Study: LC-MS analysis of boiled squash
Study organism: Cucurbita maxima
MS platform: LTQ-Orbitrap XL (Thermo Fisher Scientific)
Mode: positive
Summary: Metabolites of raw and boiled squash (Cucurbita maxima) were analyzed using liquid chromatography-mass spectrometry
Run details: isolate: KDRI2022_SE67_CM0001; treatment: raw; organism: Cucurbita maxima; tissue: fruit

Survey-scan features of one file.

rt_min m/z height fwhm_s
6.33 186.076 2.4e5 10
6.33 123.065 2.3e5 12
6.33 280.103 1.7e5 12
6.33 330.139 1.7e5 9
6.33 260.053 1.7e5 6
6.33 639.234 1.5e5 9
6.33 285.118 1.4e5 7
6.33 147.113 1.2e5 6
6.33 379.088 1.0e5 9
6.33 448.166 9.6e4 7
6.33 519.178 9.4e4 12
6.33 295.102 8.9e4 12
6.33 203.223 8.3e4 10
6.33 819.297 8.0e4 7
6.35 184.064 3.8e5 7
6.35 228.108 2.5e5 12
6.35 657.245 2.4e5 9
6.35 674.272 2.2e5 7
6.35 885.249 1.9e5 13
6.35 981.474 1.7e5 7
6.35 302.144 1.7e5 7
6.35 957.871 1.3e5 7
6.35 175.090 1.3e5 52
6.35 1146.755 1.3e5 12
6.35 477.181 1.3e5 10
6.35 249.108 1.2e5 7
6.35 629.250 1.1e5 6
6.35 461.150 1.1e5 6
6.35 218.113 1.0e5 6
6.35 783.217 9.6e4 7
6.35 323.074 9.5e4 7
6.35 695.201 9.4e4 6
6.35 185.128 8.1e4 10
6.35 267.155 7.8e4 9
6.37 446.187 2.9e5 9
6.37 193.071 1.8e5 15
6.37 268.140 1.6e5 9
6.37 293.063 1.2e5 6
6.37 294.264 9.8e4 12
6.37 541.141 9.1e4 7
6.37 134.574 8.9e4 7
6.37 102.128 8.3e4 9
6.37 252.217 7.8e4 12
6.40 476.197 6.9e5 7
6.40 864.320 6.4e5 10
6.40 255.107 5.6e5 6
6.40 127.050 4.7e5 7
6.40 272.134 3.4e5 6
6.40 1206.436 2.8e5 9
6.40 1065.312 2.6e5 9
6.40 300.165 2.4e5 7
6.40 142.086 1.0e5 6
6.40 286.113 1.0e5 6
6.40 1407.429 9.6e4 9
6.40 1227.366 8.4e4 10
6.40 235.187 7.8e4 9
6.42 550.234 6.0e5 12
6.42 251.076 5.0e5 8
6.42 276.119 3.3e5 8
6.42 174.076 2.3e5 9
6.42 436.342 8.2e4 16
6.42 386.166 7.1e4 27
6.45 523.187 4.0e5 16
6.45 361.134 2.8e5 16
6.45 1027.357 2.6e5 14
6.45 847.293 2.0e5 27
6.45 1189.409 1.9e5 9
6.45 1198.415 9.3e4 9
6.47 730.298 5.9e5 19
6.47 370.171 3.6e5 9
6.47 363.069 3.2e5 10
6.47 328.008 2.6e5 9
6.47 800.303 1.8e5 8
6.47 1369.472 1.8e5 12
6.47 620.240 1.7e5 9
6.47 325.106 1.6e5 15
6.47 525.122 1.5e5 10
6.47 666.245 1.5e5 10
6.47 811.272 1.1e5 8
6.47 360.142 1.0e5 12
6.47 1117.389 8.6e4 13
6.47 235.176 7.9e4 11
6.50 504.192 6.0e5 9
6.50 143.081 5.9e5 5
6.50 326.011 2.5e5 9
6.50 116.066 1.6e5 6
6.50 116.075 1.2e5 9
6.50 1142.420 9.7e4 8
6.50 306.129 8.0e4 7
6.53 659.251 2.7e5 10
6.53 497.198 2.7e5 9
6.53 288.155 1.4e5 10
6.53 490.213 7.0e4 9
6.55 115.087 3.8e5 8
6.55 845.325 2.7e5 7
6.55 665.261 2.5e5 8
6.55 839.314 2.4e5 9
6.55 148.097 1.8e5 10
6.55 1187.442 1.7e5 9
6.55 146.118 1.5e5 7
6.55 821.304 1.1e5 9
6.55 218.150 1.0e5 15
6.55 235.184 9.8e4 24
6.55 1001.368 8.7e4 12
6.57 180.032 6.8e5 7
6.57 1386.500 4.9e5 21
6.57 1046.389 1.4e5 26
6.57 1387.003 8.3e4 6
6.57 1181.431 7.1e4 15
6.57 644.251 7.0e4 8
6.60 522.149 4.8e5 9
6.60 272.113 2.6e5 7
6.60 353.155 2.5e5 10
6.60 1072.414 2.3e5 18
6.60 147.022 1.6e5 7
6.60 1292.970 1.1e5 7
6.60 1464.029 9.5e4 9
6.62 547.234 5.4e5 7
6.62 1199.442 3.8e5 10
6.62 176.011 1.7e5 9
6.62 190.119 1.3e5 9
6.62 345.177 1.3e5 9
6.62 360.160 9.4e4 46
6.62 382.182 9.1e4 6
6.62 131.082 8.6e4 13
6.62 168.066 7.4e4 38
6.62 1370.504 7.4e4 7
6.65 457.203 4.7e5 7
6.65 593.192 3.8e5 7
6.65 360.186 3.1e5 7
6.65 487.213 2.0e5 7
6.65 657.245 1.6e5 7
6.65 465.181 1.5e5 7
6.65 394.182 1.5e5 7
6.65 267.155 1.3e5 11
6.65 799.319 1.2e5 6
6.65 477.181 1.0e5 7
6.65 445.203 9.1e4 7
6.65 609.224 7.8e4 9
6.67 569.229 6.6e5 6
6.67 323.074 6.4e5 8
6.67 105.055 4.2e5 9
6.67 327.128 3.7e5 7
6.67 332.155 3.6e5 9
6.67 171.076 3.5e5 6
6.67 447.171 3.5e5 7
6.67 746.329 3.4e5 20
6.67 627.234 3.4e5 8
6.67 117.055 3.3e5 12
6.67 1019.378 2.8e5 15
6.67 599.239 2.2e5 6
6.67 353.084 2.2e5 8
6.67 644.261 2.0e5 8
6.67 135.065 1.9e5 7
6.67 986.378 1.5e5 6
6.67 335.064 1.4e5 6
6.67 707.222 1.1e5 23
6.67 610.219 9.9e4 8
6.67 665.190 9.5e4 8
6.67 362.097 8.8e4 12
6.67 219.097 8.2e4 12
6.67 564.213 7.8e4 7
6.70 260.053 1.0e5 9
6.70 929.346 7.5e4 8
6.72 864.320 6.3e5 8
6.72 178.071 3.8e5 6
6.72 223.081 3.2e5 8
6.72 1206.436 2.4e5 9
6.72 425.176 2.2e5 9
6.72 885.249 2.0e5 8
6.72 258.118 1.7e5 9
6.72 272.134 1.1e5 8
6.72 197.102 1.0e5 8
6.72 255.107 9.2e4 8
6.72 892.351 8.5e4 9
6.72 134.045 8.3e4 20
6.72 373.134 7.3e4 8
6.72 279.048 7.2e4 12
6.75 235.185 1.4e5 23
6.75 370.083 8.7e4 17
6.75 237.018 8.1e4 7
6.75 263.124 7.7e4 7
6.75 625.185 7.0e4 9
6.78 365.105 2.7e5 42
6.78 176.092 2.1e5 11
6.78 207.050 1.4e5 19
6.78 235.176 9.7e4 8
6.78 167.091 8.9e4 7
6.78 385.092 7.7e4 14
6.80 126.066 2.9e5 8
6.80 189.039 2.5e5 17
6.80 224.076 2.5e5 16
6.80 981.474 1.8e5 22
6.80 134.027 1.7e5 6
6.80 219.026 1.5e5 11
6.80 767.257 8.1e4 9
6.80 358.161 8.1e4 6
6.80 464.197 7.5e4 10
6.83 744.083 6.5e5 8
6.83 270.118 4.3e5 16
6.83 372.545 3.6e5 8
6.83 672.256 3.0e5 8
6.83 351.069 2.9e5 9
6.83 358.171 2.4e5 9
6.83 295.102 1.9e5 11
6.83 947.320 1.6e5 6
6.83 445.193 1.5e5 8
6.83 323.145 1.4e5 8
6.83 271.042 9.2e4 6
6.83 693.185 8.7e4 8
6.83 1086.200 8.5e4 6
6.85 224.059 5.2e5 8
6.85 277.103 4.1e5 8
6.85 566.175 1.6e5 8
6.85 118.086 1.5e5 8
6.85 487.213 1.4e5 8
6.85 252.217 1.3e5 29
6.85 217.082 8.6e4 6
6.85 619.219 7.2e4 6
6.88 144.102 6.2e5 5
6.88 175.104 2.1e5 8
6.88 349.208 2.0e5 6
6.88 175.111 1.8e5 8
6.88 158.003 1.7e5 16
6.88 175.112 1.7e5 5
6.88 165.076 1.3e5 12
6.88 112.076 1.2e5 8
6.88 129.102 1.1e5 8
6.88 235.174 9.9e4 25
6.88 1139.652 9.7e4 22
6.88 202.107 7.1e4 9
6.88 208.191 7.0e4 22
6.91 580.154 5.9e5 8
6.91 484.117 1.7e5 8
6.91 242.562 1.3e5 8
6.91 679.277 1.2e5 9
6.91 213.064 1.1e5 8
6.91 255.097 1.0e5 6
6.91 136.043 9.8e4 8
6.91 203.223 9.7e4 26
6.93 286.113 2.9e5 9
6.93 307.042 7.8e4 11
6.96 572.230 4.7e5 8
6.96 445.113 3.8e5 8
6.96 233.063 3.5e5 8
6.96 385.134 2.6e5 8
6.96 475.074 1.7e5 6
6.96 175.060 1.7e5 8
6.96 465.119 1.3e5 6
6.96 355.123 1.1e5 9
6.96 787.230 9.4e4 8
6.96 600.225 9.1e4 6
6.96 281.045 8.4e4 8
6.98 734.283 4.4e5 6
6.98 276.048 3.2e5 6
6.98 206.102 2.9e5 8
6.98 324.165 2.3e5 6
6.98 231.111 1.8e5 8
6.98 268.069 1.1e5 6
6.98 232.129 1.1e5 8
6.98 190.144 1.1e5 6
6.98 519.133 7.8e4 6
6.98 521.130 7.3e4 6
7.01 404.140 2.5e5 12
7.01 230.096 2.5e5 6
7.01 117.055 2.4e5 8
7.01 283.150 2.2e5 5
7.01 344.155 2.1e5 26
7.01 178.071 1.8e5 8
7.01 704.272 1.2e5 5
7.01 222.061 1.1e5 11
7.01 415.103 1.1e5 11
7.04 492.192 6.9e5 6
7.04 217.118 6.3e5 8
7.04 471.208 6.0e5 6
7.04 104.107 4.5e5 6
7.04 348.140 3.8e5 6
7.04 101.060 3.5e5 11
7.04 187.108 3.2e5 6
7.04 325.043 2.8e5 6
7.04 200.139 2.6e5 5
7.04 558.240 1.8e5 6
7.04 239.102 1.8e5 5
7.04 513.122 1.6e5 5
7.04 285.118 1.1e5 6
7.04 324.129 1.0e5 9
7.04 341.101 9.1e4 6
7.04 314.108 9.1e4 6
7.06 316.160 6.7e5 7
7.06 263.124 6.7e5 4
7.06 607.208 6.7e5 6
7.06 339.092 6.3e5 7
7.06 599.204 6.2e5 4
7.06 299.134 5.9e5 6
7.06 141.018 5.7e5 6
7.06 137.081 5.4e5 17
7.06 220.118 5.3e5 4
7.06 238.103 4.2e5 4
7.06 303.155 4.1e5 4
7.06 649.220 3.6e5 4
7.06 151.081 3.6e5 4
7.06 232.118 3.4e5 8
7.06 277.103 3.3e5 6
7.06 624.235 3.3e5 6
7.06 418.134 3.1e5 6
7.06 249.072 3.1e5 4
7.06 192.050 3.1e5 6
7.06 376.146 3.0e5 4
7.06 389.192 3.0e5 4
7.06 160.097 2.8e5 6
7.06 524.197 2.6e5 4
7.06 236.076 2.5e5 6
7.06 310.149 2.4e5 4
7.06 261.108 2.3e5 6
7.06 300.129 2.2e5 9
7.06 754.298 2.2e5 4
7.06 337.089 2.2e5 7
7.06 265.092 2.2e5 4
7.06 475.166 1.8e5 6
7.06 482.107 1.7e5 6
7.06 276.119 1.7e5 8
7.06 369.044 1.6e5 6
7.06 133.050 1.2e5 6
7.06 119.070 1.2e5 8
7.06 128.071 1.2e5 33
7.06 157.097 1.1e5 11
7.06 975.456 8.5e4 7
7.06 198.846 7.7e4 15
7.06 158.081 7.6e4 7
7.08 275.124 6.3e5 6
7.08 233.113 5.2e5 7
7.08 476.126 5.1e5 6
7.08 360.140 2.6e5 10
7.08 686.250 2.5e5 6
7.08 218.066 2.5e5 6
7.08 245.113 2.5e5 6
7.08 123.055 1.4e5 12
7.08 197.048 1.3e5 6
7.08 162.112 1.1e5 12
7.11 416.212 4.4e5 7
7.11 456.171 3.8e5 7
7.11 280.139 3.0e5 9
7.11 646.176 2.9e5 10
7.11 478.141 2.8e5 7
7.13 638.172 5.9e5 9
7.13 576.207 3.9e5 9
7.13 448.167 3.5e5 6
7.13 606.217 2.5e5 7
7.13 298.150 2.1e5 7
7.13 342.139 1.9e5 7
7.13 328.160 1.6e5 9
7.13 570.171 1.5e5 6
7.13 308.117 1.2e5 11
7.13 920.244 1.1e5 9
7.13 613.176 1.1e5 7
7.13 914.293 1.0e5 7
7.13 651.221 1.0e5 9
7.13 308.066 9.7e4 11
7.13 308.062 9.1e4 14
7.13 782.250 7.9e4 9
7.16 119.083 2.8e5 6
7.16 812.261 1.5e5 11
7.16 354.176 1.1e5 8
7.16 945.256 1.1e5 9
7.16 231.097 8.5e4 15
7.16 247.129 8.5e4 22
7.16 612.193 7.2e4 8
7.16 1218.775 7.2e4 6
7.18 346.047 4.5e5 18
7.18 653.131 1.6e5 11
7.18 202.017 1.3e5 8
7.18 238.074 7.0e4 12
7.21 922.259 6.5e5 9
7.21 179.048 3.9e5 14
7.21 308.108 2.5e5 14
7.21 308.074 2.2e5 14
7.21 235.175 1.3e5 34
7.21 308.114 1.2e5 14
7.21 308.069 1.1e5 11
7.21 1229.344 9.6e4 9
7.23 308.084 4.9e5 9
7.23 963.958 1.8e5 12
7.23 308.072 1.8e5 15
7.23 282.155 1.6e5 18
7.23 308.109 1.4e5 18
7.23 235.185 1.2e5 11
7.23 284.134 9.6e4 25
7.23 130.050 9.5e4 62
7.23 916.365 9.1e4 11
7.26 218.102 1.9e5 11
7.29 211.019 1.1e5 34
7.39 189.087 2.3e5 16
7.39 235.175 8.2e4 39
7.42 470.144 2.6e5 29
7.44 235.185 1.0e5 22
7.44 335.074 7.9e4 30
7.47 198.097 2.6e5 91
7.47 314.144 2.5e5 28
7.47 229.975 2.3e5 64
7.47 324.129 9.6e4 23
